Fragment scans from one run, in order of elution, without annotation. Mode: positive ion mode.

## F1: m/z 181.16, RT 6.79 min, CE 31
- 148.96/100%
- 134.16/99%
- 133.09/60%
- 135.08/32%
- 163.04/19%
- 162.01/8%
- 152.05/6%
- 153.07/5%

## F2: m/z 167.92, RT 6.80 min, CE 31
- 150.07/100%
- 134.96/45%
- 149.09/36%
- 121.18/23%
- 139.10/16%
- 140.16/14%
- 151.03/12%
- 123.13/9%
- 122.08/9%
- 125.04/7%

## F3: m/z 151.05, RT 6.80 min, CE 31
- 131.96/100%
- 132.99/93%
- 107.13/62%
- 123.11/28%
- 109.11/16%
- 122.09/8%
- 93.21/5%

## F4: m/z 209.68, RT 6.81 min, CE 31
- 177.91/100%
- 162.99/10%
- 163.98/7%
- 139.04/7%
- 167.13/6%

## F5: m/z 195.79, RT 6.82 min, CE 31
- 163.95/100%
- 177.98/4%

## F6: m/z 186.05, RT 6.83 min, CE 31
- 170.01/100%
- 167.07/74%
- 169.04/67%
- 110.06/47%
- 168.21/32%
- 142.94/21%
- 123.14/18%
- 139.10/17%
- 157.09/14%
- 120.10/14%

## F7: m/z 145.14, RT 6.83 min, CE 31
- 127.06/100%
- 99.10/31%
- 85.10/23%
- 101.99/9%
- 98.27/5%
- 103.15/4%

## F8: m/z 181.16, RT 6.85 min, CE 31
- 134.14/100%
- 149.03/63%
- 133.14/55%
- 135.09/35%
- 163.04/17%
- 162.03/8%
- 152.08/7%
- 164.10/4%
- 153.11/4%

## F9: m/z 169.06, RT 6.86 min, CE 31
- 151.08/100%
- 141.10/46%
- 150.21/20%
- 123.13/14%
- 107.16/8%
- 137.05/6%
- 152.16/5%
- 109.13/5%

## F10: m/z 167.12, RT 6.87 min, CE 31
- 149.07/100%
- 120.13/80%
- 135.04/74%
- 121.14/57%
- 139.08/33%
- 148.15/22%
- 150.13/22%
- 123.14/20%
- 138.12/16%
- 125.08/15%

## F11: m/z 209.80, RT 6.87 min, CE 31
- 177.91/100%
- 163.01/9%
- 167.11/6%
- 164.06/6%
- 139.05/5%

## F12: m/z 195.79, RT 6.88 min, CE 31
- 164.01/100%
- 163.17/13%
- 178.02/12%
- 177.07/10%
- 151.04/5%
- 148.97/5%

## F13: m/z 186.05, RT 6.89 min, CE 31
- 170.06/100%
- 167.06/82%
- 169.05/81%
- 110.11/46%
- 168.23/39%
- 123.18/21%
- 143.04/20%
- 139.10/15%
- 120.14/13%
- 157.05/12%

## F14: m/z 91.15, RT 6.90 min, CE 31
- 73.06/100%
- 72.18/10%
- 63.12/5%

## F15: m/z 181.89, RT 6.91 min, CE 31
- 134.15/100%
- 133.15/48%
- 135.10/42%
- 163.97/28%
- 148.97/18%
- 163.19/13%
- 136.20/6%
- 154.16/5%

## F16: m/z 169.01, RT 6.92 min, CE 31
- 151.11/100%
- 141.10/42%
- 150.28/25%
- 123.16/17%
- 140.27/8%
- 107.11/8%
- 109.18/5%
- 136.89/5%
- 152.19/5%

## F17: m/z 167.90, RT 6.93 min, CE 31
- 149.98/100%
- 149.06/39%
- 121.21/22%
- 139.07/20%
- 140.10/16%
- 123.07/12%
- 135.01/11%
- 151.09/11%
- 122.12/8%
- 107.19/8%

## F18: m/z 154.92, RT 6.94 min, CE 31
- 137.05/100%
- 135.91/67%
- 109.11/37%
- 123.08/33%
- 93.08/22%
- 95.20/15%
- 127.07/13%
- 110.09/11%
- 111.15/8%
- 113.06/7%

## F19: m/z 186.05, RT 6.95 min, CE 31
- 170.10/100%
- 169.10/70%
- 167.13/68%
- 110.10/38%
- 168.26/29%
- 142.91/22%
- 139.09/17%
- 123.13/15%
- 157.08/13%
- 120.05/13%

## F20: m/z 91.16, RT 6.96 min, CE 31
- 73.16/100%
- 72.09/6%

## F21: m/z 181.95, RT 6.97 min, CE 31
- 134.16/100%
- 133.10/45%
- 163.97/40%
- 135.11/39%
- 163.27/15%
- 136.13/6%
- 149.06/5%

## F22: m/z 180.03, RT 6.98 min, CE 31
- 133.07/100%
- 150.97/82%
- 163.10/76%
- 161.99/70%
- 134.10/63%
- 161.13/31%
- 152.10/28%
- 146.97/28%
- 135.04/13%
- 132.11/9%

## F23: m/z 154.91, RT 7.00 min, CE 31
- 137.11/100%
- 135.93/73%
- 109.10/36%
- 93.16/20%
- 123.07/13%
- 110.16/13%
- 95.13/12%
- 127.11/10%
- 111.14/9%
- 126.07/9%

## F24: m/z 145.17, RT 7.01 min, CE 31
- 127.03/100%
- 99.11/27%
- 85.12/25%
- 101.98/14%
- 126.17/5%

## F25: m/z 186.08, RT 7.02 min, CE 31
- 170.03/100%
- 169.09/61%
- 167.08/51%
- 110.08/37%
- 168.23/33%
- 142.97/22%
- 123.12/13%
- 120.10/13%
- 95.00/13%
- 139.09/11%

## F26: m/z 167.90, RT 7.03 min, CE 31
- 150.01/100%
- 149.03/43%
- 121.03/33%
- 139.09/25%
- 140.17/17%
- 151.16/13%
- 123.09/11%
- 122.09/10%
- 125.17/8%
- 107.15/6%

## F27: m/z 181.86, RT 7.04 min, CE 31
- 134.12/100%
- 133.17/51%
- 163.98/42%
- 135.09/41%
- 163.21/19%
- 136.10/6%
- 154.05/4%
- 161.98/4%

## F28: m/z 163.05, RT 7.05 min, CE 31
- 107.05/100%
- 145.08/31%
- 89.06/29%
- 145.96/25%
- 118.98/23%
- 131.99/17%
- 117.05/16%
- 143.99/15%
- 134.00/9%
- 101.18/7%

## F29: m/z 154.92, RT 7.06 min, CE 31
- 137.05/100%
- 135.97/88%
- 109.14/37%
- 93.12/21%
- 127.14/13%
- 95.13/12%
- 110.16/11%
- 126.12/9%
- 113.06/8%
- 111.07/7%

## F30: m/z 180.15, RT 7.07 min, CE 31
- 134.13/100%
- 163.14/83%
- 133.08/75%
- 162.00/59%
- 150.89/41%
- 135.19/25%
- 161.23/23%
- 152.06/16%
- 132.16/9%
- 105.11/4%

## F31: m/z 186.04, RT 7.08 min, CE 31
- 170.01/100%
- 169.13/62%
- 167.08/59%
- 110.17/31%
- 168.30/30%
- 143.11/17%
- 120.00/13%
- 139.12/13%
- 157.12/12%
- 104.11/12%

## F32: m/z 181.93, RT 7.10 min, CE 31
- 134.14/100%
- 163.94/66%
- 133.10/46%
- 135.12/36%
- 163.22/14%
- 136.11/5%
- 154.11/4%

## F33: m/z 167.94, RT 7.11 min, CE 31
- 150.04/100%
- 149.01/49%
- 121.18/36%
- 139.01/28%
- 151.05/22%
- 140.16/21%
- 123.16/15%
- 122.18/12%
- 125.18/9%
- 107.20/7%

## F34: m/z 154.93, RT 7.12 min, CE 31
- 137.13/100%
- 135.96/71%
- 109.12/36%
- 93.12/22%
- 95.21/14%
- 110.15/12%
- 127.19/10%
- 113.10/9%
- 108.19/8%
- 111.16/8%

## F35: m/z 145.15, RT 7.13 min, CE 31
- 126.99/100%
- 85.12/30%
- 99.06/27%
- 102.04/17%
- 103.15/6%

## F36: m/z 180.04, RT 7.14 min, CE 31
- 163.06/100%
- 161.97/93%
- 133.11/84%
- 150.94/68%
- 134.13/65%
- 160.97/28%
- 135.16/25%
- 152.03/16%
- 132.34/14%
- 146.95/11%

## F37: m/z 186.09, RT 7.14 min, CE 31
- 170.01/100%
- 169.08/62%
- 167.06/53%
- 110.11/33%
- 168.23/26%
- 143.13/15%
- 123.22/14%
- 120.15/11%
- 104.16/11%
- 139.08/10%

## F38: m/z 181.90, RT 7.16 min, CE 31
- 134.15/100%
- 163.98/69%
- 133.17/49%
- 135.14/39%
- 163.31/20%
- 136.09/5%

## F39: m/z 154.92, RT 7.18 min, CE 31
- 137.04/100%
- 135.96/99%
- 109.12/36%
- 93.14/18%
- 95.16/13%
- 127.11/12%
- 110.17/10%
- 113.19/6%
- 126.07/6%
- 108.14/5%

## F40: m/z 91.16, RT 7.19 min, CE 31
- 73.18/100%
- 72.44/11%

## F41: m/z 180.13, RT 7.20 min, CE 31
- 163.06/100%
- 134.12/87%
- 161.99/79%
- 133.15/75%
- 151.01/35%
- 135.20/23%
- 161.30/19%
- 152.06/14%
- 132.26/7%
- 148.00/4%

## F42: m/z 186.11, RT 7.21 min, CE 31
- 170.09/100%
- 169.02/51%
- 167.08/41%
- 110.11/28%
- 168.22/24%
- 142.92/19%
- 119.99/13%
- 123.17/12%
- 139.13/12%
- 95.02/11%

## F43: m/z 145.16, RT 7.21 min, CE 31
- 127.14/100%
- 85.13/33%
- 99.08/28%
- 101.96/16%
- 126.22/6%
- 103.16/5%

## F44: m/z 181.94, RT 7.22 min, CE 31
- 134.15/100%
- 163.96/82%
- 133.12/49%
- 135.11/40%
- 163.32/21%
- 136.20/6%
- 153.17/5%
- 154.10/4%

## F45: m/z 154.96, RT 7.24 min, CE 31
- 137.06/100%
- 135.93/60%
- 109.10/34%
- 93.15/22%
- 110.08/12%
- 95.17/10%
- 127.08/8%
- 111.13/7%
- 113.20/6%
- 97.22/6%

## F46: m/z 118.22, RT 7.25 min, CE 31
- 72.18/100%
- 75.06/36%
- 100.07/26%
- 101.01/16%
- 118.14/9%
- 90.15/8%
- 91.17/6%
- 59.20/5%
- 71.21/5%
- 99.14/4%

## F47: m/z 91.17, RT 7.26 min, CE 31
- 73.17/100%
- 72.54/10%

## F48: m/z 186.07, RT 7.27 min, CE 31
- 170.10/100%
- 169.12/56%
- 167.06/47%
- 168.36/27%
- 110.13/25%
- 142.90/19%
- 123.17/13%
- 120.08/13%
- 104.06/11%
- 95.11/11%

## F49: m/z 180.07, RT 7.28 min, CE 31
- 163.10/100%
- 161.98/88%
- 134.15/82%
- 133.11/72%
- 150.93/51%
- 160.96/21%
- 135.13/20%
- 152.10/19%
- 132.03/9%
- 105.18/6%

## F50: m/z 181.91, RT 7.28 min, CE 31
- 134.15/100%
- 163.96/76%
- 133.14/47%
- 135.10/44%
- 163.30/19%
- 136.14/6%

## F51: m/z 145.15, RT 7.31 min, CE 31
- 127.01/100%
- 85.16/30%
- 99.09/27%
- 101.98/13%
- 98.28/4%

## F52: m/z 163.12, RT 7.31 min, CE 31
- 107.05/100%
- 145.96/69%
- 145.13/36%
- 89.13/28%
- 119.00/20%
- 117.08/17%
- 132.01/9%
- 135.07/9%
- 136.00/8%
- 101.05/8%

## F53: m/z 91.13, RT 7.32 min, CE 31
- 73.20/100%
- 72.42/9%

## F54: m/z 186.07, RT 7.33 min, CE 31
- 170.10/100%
- 169.12/50%
- 167.06/47%
- 168.31/27%
- 110.12/25%
- 143.07/14%
- 120.04/14%
- 104.10/12%
- 123.19/11%
- 139.07/11%

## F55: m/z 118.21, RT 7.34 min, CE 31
- 72.12/100%
- 74.99/34%
- 100.07/31%
- 101.07/18%
- 118.20/14%
- 59.22/6%
- 90.08/5%
- 99.22/5%
- 76.09/5%
- 71.27/5%

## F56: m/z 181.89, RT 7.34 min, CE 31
- 134.11/100%
- 163.96/48%
- 133.15/45%
- 135.08/43%
- 163.28/18%
- 136.13/7%
- 162.12/5%

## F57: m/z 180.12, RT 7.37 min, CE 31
- 163.14/100%
- 134.12/84%
- 133.09/80%
- 161.98/68%
- 150.99/36%
- 135.07/25%
- 161.00/14%
- 152.08/13%
- 132.23/6%
- 146.95/6%

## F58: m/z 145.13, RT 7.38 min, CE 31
- 127.06/100%
- 85.11/36%
- 99.10/26%
- 101.99/10%
- 126.14/6%
- 103.19/4%

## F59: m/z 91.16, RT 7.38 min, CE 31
- 73.06/100%
- 72.18/5%

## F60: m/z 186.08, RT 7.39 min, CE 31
- 170.00/100%
- 169.09/73%
- 167.07/51%
- 110.13/30%
- 168.21/26%
- 142.93/20%
- 123.18/15%
- 120.07/13%
- 139.11/13%
- 104.06/11%

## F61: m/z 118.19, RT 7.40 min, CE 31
- 72.12/100%
- 75.10/29%
- 100.07/26%
- 101.02/23%
- 118.10/12%
- 90.21/8%
- 59.12/8%
- 99.08/5%
- 58.05/4%
- 71.19/4%

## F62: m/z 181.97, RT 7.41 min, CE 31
- 134.12/100%
- 133.19/52%
- 135.14/45%
- 163.99/44%
- 163.23/17%
- 136.13/6%

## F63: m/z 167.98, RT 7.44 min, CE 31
- 150.02/100%
- 149.14/48%
- 139.02/23%
- 121.18/18%
- 151.08/14%
- 140.14/14%
- 123.10/11%
- 122.18/9%
- 107.10/7%
- 134.94/6%

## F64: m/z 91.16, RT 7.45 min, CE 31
- 73.19/100%

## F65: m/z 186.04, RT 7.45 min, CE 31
- 170.03/100%
- 169.09/66%
- 167.05/62%
- 110.11/29%
- 168.20/28%
- 142.89/19%
- 120.02/13%
- 139.11/12%
- 123.23/12%
- 95.08/11%

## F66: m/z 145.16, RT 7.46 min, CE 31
- 127.02/100%
- 85.11/52%
- 99.11/21%
- 101.99/8%
- 103.16/5%

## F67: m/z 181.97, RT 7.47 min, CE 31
- 134.15/100%
- 133.13/47%
- 135.11/46%
- 163.97/33%
- 163.24/16%
- 136.17/7%
- 149.06/5%
- 162.04/4%

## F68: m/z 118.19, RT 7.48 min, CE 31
- 72.07/100%
- 100.09/27%
- 75.09/22%
- 101.00/16%
- 118.14/12%
- 90.06/8%
- 59.07/5%
- 99.38/5%
- 91.17/4%

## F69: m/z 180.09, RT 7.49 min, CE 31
- 163.08/100%
- 133.07/90%
- 134.11/82%
- 162.04/58%
- 151.02/44%
- 161.08/26%
- 135.08/26%
- 152.05/19%
- 146.95/16%
- 132.17/10%

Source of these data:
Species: Rattus norvegicus
Acquired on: Thermo Q Exactive Orbitrap
Material: brain tissue
Method: positive mode, reversed phase C18-PFP
Sample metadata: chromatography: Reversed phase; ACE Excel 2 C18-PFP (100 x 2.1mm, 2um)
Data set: Cocaine administration and withdrawal
Repository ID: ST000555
